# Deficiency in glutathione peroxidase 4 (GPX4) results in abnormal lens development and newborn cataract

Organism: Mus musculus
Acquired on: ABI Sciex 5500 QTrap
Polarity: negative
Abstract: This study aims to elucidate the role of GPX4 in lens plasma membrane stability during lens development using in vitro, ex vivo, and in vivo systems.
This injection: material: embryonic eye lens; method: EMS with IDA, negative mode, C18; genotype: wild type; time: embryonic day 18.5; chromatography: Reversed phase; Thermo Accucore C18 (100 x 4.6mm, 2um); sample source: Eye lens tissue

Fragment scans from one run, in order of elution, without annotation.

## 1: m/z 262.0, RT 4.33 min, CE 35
abundant (>50%):
215.7, 213.5, 173.5, 155.1
less abundant (15-50%):
243.6, 217.9, 215.4, 214.6, 171.9, 154.2

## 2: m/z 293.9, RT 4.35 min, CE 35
abundant (>50%):
293.5
less abundant (15-50%):
275.4, 273.4, 249.3, 193.6, 192.5
low abundance (<15%):
233.5, 193.3, 181.5, 135.5

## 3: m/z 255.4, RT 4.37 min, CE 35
abundant (>50%):
234.2, 214.3, 170.3
less abundant (15-50%):
255.4, 210.5, 194.4, 190.5, 166.4, 152.4, 142.3

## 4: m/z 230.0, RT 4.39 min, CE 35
abundant (>50%):
209.4, 181.4
less abundant (15-50%):
211.5, 189.5, 185.3, 159.3, 157.6, 143.5, 127.1
low abundance (<15%):
169.1

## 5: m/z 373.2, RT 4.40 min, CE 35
abundant (>50%):
352.5, 332.4, 312.5, 248.5
less abundant (15-50%):
354.3, 272.4, 268.5, 228.3, 204.5, 176.7

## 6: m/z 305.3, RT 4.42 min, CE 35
abundant (>50%):
284.4, 264.4, 244.4, 220.3, 216.3, 154.3
less abundant (15-50%):
256.5, 240.4, 204.3, 198.3

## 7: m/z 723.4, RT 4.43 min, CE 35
abundant (>50%):
702.7, 662.7, 622.7, 602.5, 562.5, 550.7, 518.6, 498.5, 418.6, 412.5

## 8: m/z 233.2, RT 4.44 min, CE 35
abundant (>50%):
214.4
less abundant (15-50%):
186.2, 166.2
low abundance (<15%):
204.3, 192.4, 172.2, 165.0, 120.4

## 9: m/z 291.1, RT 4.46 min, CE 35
abundant (>50%):
186.3
less abundant (15-50%):
270.4, 262.3, 250.7, 246.4, 226.3, 206.6, 166.4, 110.3
low abundance (<15%):
180.3

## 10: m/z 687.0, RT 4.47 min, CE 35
abundant (>50%):
686.7, 502.5
less abundant (15-50%):
666.7, 646.6, 626.6, 586.5, 546.6, 480.4, 472.4, 382.3

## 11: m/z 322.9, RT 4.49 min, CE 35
abundant (>50%):
302.4
less abundant (15-50%):
282.3, 262.3, 254.5, 242.4, 218.4, 216.2, 198.3, 192.5
low abundance (<15%):
234.4

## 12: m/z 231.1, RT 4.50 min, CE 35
abundant (>50%):
210.3
less abundant (15-50%):
190.4, 184.4, 182.3, 170.3, 168.5, 154.6
low abundance (<15%):
146.2, 144.4, 116.4

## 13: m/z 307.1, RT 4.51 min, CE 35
abundant (>50%):
266.4, 246.2, 202.5
less abundant (15-50%):
286.3, 260.3, 238.3, 220.3, 216.4, 214.5, 110.6

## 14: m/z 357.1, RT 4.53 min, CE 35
abundant (>50%):
338.2, 316.3, 298.2, 193.4, 192.4
less abundant (15-50%):
165.1, 162.3
low abundance (<15%):
296.2, 274.1

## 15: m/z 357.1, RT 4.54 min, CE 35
abundant (>50%):
193.5, 192.5, 162.4
less abundant (15-50%):
336.3, 316.4, 232.3
low abundance (<15%):
292.2, 268.3, 248.2, 194.1

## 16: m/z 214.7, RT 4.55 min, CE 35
abundant (>50%):
214.4
low abundance (<15%):
199.2, 157.4, 156.7, 156.3, 155.4, 139.0, 128.5, 110.3

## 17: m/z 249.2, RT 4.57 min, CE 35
abundant (>50%):
228.6
less abundant (15-50%):
220.3, 208.5, 204.6, 183.4, 180.2, 176.4, 164.3, 144.3, 116.2

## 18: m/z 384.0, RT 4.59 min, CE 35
abundant (>50%):
363.4, 343.4, 323.5, 303.5
less abundant (15-50%):
365.3, 319.5, 299.4, 297.3, 279.5, 147.3

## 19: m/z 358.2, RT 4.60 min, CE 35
abundant (>50%):
300.4, 193.4, 192.5
less abundant (15-50%):
317.6, 297.3, 194.5, 164.0, 163.3
low abundance (<15%):
337.4, 315.8

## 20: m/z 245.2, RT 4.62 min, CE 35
abundant (>50%):
204.3, 180.4
less abundant (15-50%):
224.4, 216.3, 198.3
low abundance (<15%):
196.5, 184.4, 160.2, 156.2, 128.6

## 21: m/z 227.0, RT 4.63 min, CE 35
abundant (>50%):
206.4, 162.4, 142.4
less abundant (15-50%):
186.4, 158.4, 138.2
low abundance (<15%):
182.4, 178.3, 140.3, 130.2

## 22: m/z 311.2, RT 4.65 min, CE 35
abundant (>50%):
290.2
less abundant (15-50%):
292.6, 274.4, 274.0, 270.5, 266.5, 250.4, 222.7, 184.4
low abundance (<15%):
178.2

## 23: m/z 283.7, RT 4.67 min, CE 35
abundant (>50%):
283.4
low abundance (<15%):
243.5, 239.5, 237.1, 223.5, 217.4, 197.1, 195.6, 181.2, 160.5

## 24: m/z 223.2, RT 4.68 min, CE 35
abundant (>50%):
202.4, 182.4, 178.4, 158.5, 116.3
less abundant (15-50%):
174.3, 162.1, 154.3, 130.3
low abundance (<15%):
176.5

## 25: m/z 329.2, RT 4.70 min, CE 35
abundant (>50%):
308.4
less abundant (15-50%):
329.4, 288.4, 282.5, 244.4, 204.5
low abundance (<15%):
268.4, 240.6, 198.8, 112.1

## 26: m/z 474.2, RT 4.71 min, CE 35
abundant (>50%):
473.7

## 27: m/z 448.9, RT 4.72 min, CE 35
abundant (>50%):
428.4, 408.4, 368.4, 346.3, 344.4, 342.6, 324.5, 322.4, 304.5
less abundant (15-50%):
284.3

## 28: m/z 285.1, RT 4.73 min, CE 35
abundant (>50%):
264.5, 244.4, 180.3
less abundant (15-50%):
224.5, 222.3, 216.5, 210.6, 160.4, 158.5, 152.4

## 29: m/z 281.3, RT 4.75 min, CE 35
abundant (>50%):
260.5
less abundant (15-50%):
252.4, 240.2, 232.4, 220.4, 200.3, 196.4, 176.2, 156.6, 146.3

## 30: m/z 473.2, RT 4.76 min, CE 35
abundant (>50%):
472.7
